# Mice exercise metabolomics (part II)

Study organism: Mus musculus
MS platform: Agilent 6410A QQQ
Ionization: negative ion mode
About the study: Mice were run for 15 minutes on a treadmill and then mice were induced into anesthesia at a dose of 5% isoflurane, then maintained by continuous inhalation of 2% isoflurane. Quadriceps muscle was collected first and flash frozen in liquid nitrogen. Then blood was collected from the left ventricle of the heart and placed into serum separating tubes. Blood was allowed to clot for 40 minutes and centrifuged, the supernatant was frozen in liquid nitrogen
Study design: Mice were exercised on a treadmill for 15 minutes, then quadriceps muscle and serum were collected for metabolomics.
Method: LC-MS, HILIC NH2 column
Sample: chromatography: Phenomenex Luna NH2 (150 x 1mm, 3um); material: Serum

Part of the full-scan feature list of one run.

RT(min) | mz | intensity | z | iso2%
10.59 | 526.989 | 6.0e3 | 1 | 40
10.59 | 550.951 | 4.5e3 | - | -
10.59 | 193.055 | 3.1e3 | - | -
10.59 | 321.012 | 3.0e3 | - | -
10.59 | 797.033 | 1.9e3 | - | -
10.59 | 610.896 | 1.8e3 | - | -
10.59 | 271.090 | 1.8e3 | - | -
10.59 | 404.975 | 1.7e3 | - | -
10.60 | 996.012 | 5.4e3 | - | -
10.60 | 386.946 | 4.3e3 | - | -
10.60 | 402.997 | 3.4e3 | - | -
10.60 | 470.951 | 2.5e3 | - | -
10.60 | 604.987 | 2.4e3 | - | -
10.60 | 222.938 | 2.3e3 | - | -
10.60 | 536.934 | 2.0e3 | - | -
10.60 | 552.961 | 1.9e3 | - | -
10.60 | 224.025 | 1.7e3 | - | -
10.60 | 716.917 | 1.7e3 | - | -
10.62 | 263.014 | 5.4e3 | - | -
10.62 | 468.949 | 4.1e3 | - | -
10.62 | 171.141 | 3.4e3 | - | -
10.62 | 484.997 | 2.6e3 | - | -
10.62 | 594.971 | 2.4e3 | - | -
10.62 | 504.978 | 2.1e3 | - | -
10.62 | 782.922 | 1.9e3 | - | -
10.62 | 407.200 | 1.8e3 | - | -
10.64 | 608.987 | 4.2e3 | - | -
10.64 | 388.951 | 2.7e3 | - | -
10.64 | 820.971 | 2.6e3 | - | -
10.64 | 672.944 | 2.3e3 | - | -
10.64 | 176.047 | 2.3e3 | - | -
10.64 | 169.013 | 2.3e3 | - | -
10.64 | 610.987 | 2.0e3 | - | -
10.64 | 115.078 | 1.9e3 | - | -
10.64 | 760.916 | 1.6e3 | - | -
10.65 | 700.935 | 2.5e3 | - | -
10.65 | 512.972 | 2.3e3 | - | -
10.65 | 618.932 | 2.2e3 | - | -
10.65 | 566.988 | 1.8e3 | - | -
10.65 | 454.934 | 1.7e3 | - | -
10.65 | 856.923 | 1.6e3 | - | -
10.67 | 632.952 | 3.8e3 | - | -
10.67 | 714.950 | 3.7e3 | - | -
10.67 | 805.986 | 3.7e3 | - | -
10.67 | 304.941 | 3.2e3 | - | -
10.67 | 143.110 | 2.6e3 | - | -
10.67 | 754.948 | 2.1e3 | - | -
10.67 | 762.951 | 2.1e3 | - | -
10.67 | 676.957 | 2.0e3 | - | -
10.67 | 340.992 | 2.0e3 | - | -
10.67 | 692.942 | 1.8e3 | - | -
10.67 | 864.933 | 1.7e3 | - | -
10.69 | 403.006 | 3.4e3 | - | -
10.69 | 314.972 | 2.5e3 | - | -
10.69 | 598.954 | 1.9e3 | - | -
10.69 | 222.940 | 1.7e3 | - | -
10.69 | 740.926 | 1.7e3 | - | -
10.70 | 552.036 | 3.0e3 | - | -
10.70 | 748.938 | 2.3e3 | - | -
10.70 | 365.045 | 1.8e3 | - | -
10.70 | 832.924 | 1.6e3 | - | -
10.72 | 978.976 | 4.0e3 | - | -
10.72 | 198.979 | 3.1e3 | - | -
10.72 | 902.974 | 2.1e3 | - | -
10.72 | 658.928 | 1.8e3 | - | -
10.72 | 185.048 | 1.7e3 | - | -
10.72 | 469.220 | 1.7e3 | - | -
10.74 | 600.973 | 2.5e3 | - | -
10.74 | 248.989 | 2.2e3 | - | -
10.74 | 634.039 | 2.1e3 | - | -
10.75 | 157.126 | 3.9e3 | - | -
10.75 | 304.946 | 3.0e3 | - | -
10.75 | 271.095 | 2.7e3 | - | -
10.75 | 485.005 | 2.1e3 | - | -
10.75 | 187.027 | 1.9e3 | - | -
10.75 | 850.922 | 1.7e3 | - | -
10.77 | 792.930 | 2.2e3 | - | -
10.77 | 129.057 | 1.9e3 | - | -
10.79 | 672.960 | 2.7e3 | - | -
10.79 | 860.956 | 1.8e3 | - | -
10.79 | 345.166 | 1.7e3 | - | -
10.79 | 456.025 | 1.7e3 | - | -
10.80 | 619.020 | 4.6e3 | - | -
10.80 | 470.036 | 3.9e3 | - | -
10.80 | 523.003 | 3.2e3 | - | -
10.80 | 604.999 | 2.9e3 | - | -
10.80 | 888.953 | 1.9e3 | - | -
10.80 | 802.937 | 1.8e3 | - | -
10.80 | 739.991 | 1.7e3 | - | -
10.80 | 516.954 | 1.7e3 | - | -
10.80 | 750.935 | 1.6e3 | - | -
10.82 | 614.989 | 4.9e3 | - | -
10.82 | 820.989 | 3.9e3 | - | -
10.82 | 724.978 | 3.8e3 | - | -
10.82 | 966.995 | 3.1e3 | - | -
10.82 | 666.941 | 2.5e3 | - | -
10.82 | 844.953 | 2.5e3 | - | -
10.82 | 902.991 | 2.2e3 | - | -
10.82 | 668.963 | 1.8e3 | - | -
10.82 | 657.989 | 1.8e3 | - | -
10.82 | 610.972 | 1.6e3 | - | -
10.84 | 642.977 | 4.3e3 | - | -
10.84 | 495.009 | 3.5e3 | - | -
10.84 | 167.036 | 3.0e3 | - | -
10.85 | 715.040 | 6.1e3 | - | -
10.85 | 701.026 | 3.7e3 | - | -
10.85 | 359.000 | 3.3e3 | - | -
10.87 | 844.970 | 2.5e3 | - | -
10.87 | 552.960 | 1.7e3 | - | -
10.89 | 806.995 | 3.7e3 | - | -
10.89 | 666.956 | 3.0e3 | - | -
10.89 | 748.954 | 2.6e3 | - | -
10.90 | 739.010 | 6.2e3 | - | -
10.90 | 996.031 | 5.6e3 | - | -
10.90 | 642.990 | 5.2e3 | - | -
10.90 | 978.993 | 4.4e3 | - | -
10.90 | 710.960 | 2.3e3 | - | -
10.90 | 628.970 | 2.2e3 | - | -
10.90 | 374.025 | 2.0e3 | - | -
10.90 | 802.957 | 2.0e3 | - | -
10.90 | 997.003 | 1.7e3 | - | -
10.92 | 724.993 | 4.2e3 | - | -
10.92 | 821.005 | 4.0e3 | - | -
10.92 | 314.976 | 3.9e3 | - | -
10.92 | 967.009 | 3.3e3 | - | -
10.92 | 830.949 | 2.8e3 | - | -
10.92 | 340.996 | 2.5e3 | - | -
10.92 | 608.986 | 2.5e3 | - | -
10.92 | 774.963 | 2.2e3 | - | -
10.92 | 888.979 | 2.1e3 | - | -
10.92 | 422.999 | 1.8e3 | - | -
10.92 | 816.936 | 1.7e3 | - | -
10.92 | 477.255 | 1.6e3 | - | -
10.94 | 306.030 | 4.7e3 | - | -
10.94 | 696.997 | 4.6e3 | - | -
10.94 | 600.980 | 3.5e3 | - | -
10.94 | 680.967 | 3.3e3 | - | -
10.94 | 552.041 | 3.2e3 | - | -
10.94 | 762.972 | 3.1e3 | - | -
10.94 | 499.042 | 1.9e3 | - | -
10.94 | 428.026 | 1.8e3 | - | -
10.95 | 169.014 | 2.7e3 | - | -
10.97 | 710.952 | 2.4e3 | - | -
10.97 | 387.202 | 2.0e3 | - | -
10.97 | 690.969 | 1.8e3 | - | -
10.97 | 788.934 | 1.7e3 | - | -
10.97 | 59.086 | 1.6e3 | - | -
10.99 | 285.109 | 3.7e3 | - | -
10.99 | 806.982 | 3.7e3 | - | -
10.99 | 591.021 | 3.2e3 | - | -
10.99 | 778.981 | 3.1e3 | - | -
10.99 | 634.037 | 2.2e3 | - | -
10.99 | 796.995 | 2.2e3 | - | -
10.99 | 227.204 | 1.9e3 | - | -
10.99 | 856.955 | 1.9e3 | - | -
10.99 | 208.075 | 1.7e3 | - | -
11.00 | 844.956 | 2.6e3 | - | -
11.00 | 526.990 | 2.4e3 | - | -
11.00 | 774.955 | 2.3e3 | - | -
11.00 | 888.968 | 2.0e3 | - | -
11.00 | 720.948 | 2.0e3 | - | -
11.00 | 734.923 | 1.9e3 | - | -
11.00 | 783.020 | 1.7e3 | - | -
11.00 | 652.925 | 1.7e3 | - | -
11.02 | 680.962 | 4.2e3 | 1 | -
11.02 | 600.972 | 3.6e3 | - | -
11.02 | 762.959 | 3.5e3 | - | -
11.02 | 764.968 | 2.8e3 | - | -
11.02 | 169.017 | 2.6e3 | - | -
11.02 | 926.956 | 2.0e3 | - | -
11.02 | 760.937 | 1.7e3 | - | -
11.04 | 232.972 | 2.8e3 | - | -
11.05 | 614.986 | 6.4e3 | - | -
11.05 | 996.015 | 6.3e3 | - | -
11.05 | 642.981 | 5.3e3 | - | -
11.05 | 209.009 | 4.8e3 | - | -
11.05 | 468.954 | 2.0e3 | - | -
11.05 | 716.936 | 2.0e3 | - | -
11.05 | 407.207 | 2.0e3 | - | -
11.05 | 798.935 | 1.9e3 | - | -
11.05 | 113.062 | 1.8e3 | - | -
11.07 | 532.986 | 6.5e3 | - | -
11.07 | 413.006 | 5.0e3 | - | -
11.07 | 978.980 | 4.5e3 | - | -
11.07 | 724.982 | 4.5e3 | - | -
11.07 | 516.954 | 3.0e3 | - | -
11.07 | 248.987 | 2.9e3 | - | -
11.07 | 333.161 | 2.0e3 | - | -
11.07 | 884.942 | 1.9e3 | - | -
11.07 | 345.159 | 1.8e3 | - | -
11.07 | 581.349 | 1.7e3 | - | -
11.07 | 870.926 | 1.6e3 | - | -
11.09 | 176.048 | 3.3e3 | - | -
11.09 | 748.945 | 3.1e3 | - | -
11.09 | 346.023 | 2.8e3 | - | -
11.09 | 628.959 | 2.4e3 | - | -
11.09 | 576.999 | 2.2e3 | - | -
11.09 | 888.987 | 2.1e3 | - | -
11.09 | 638.953 | 2.0e3 | - | -
11.09 | 208.072 | 1.9e3 | - | -
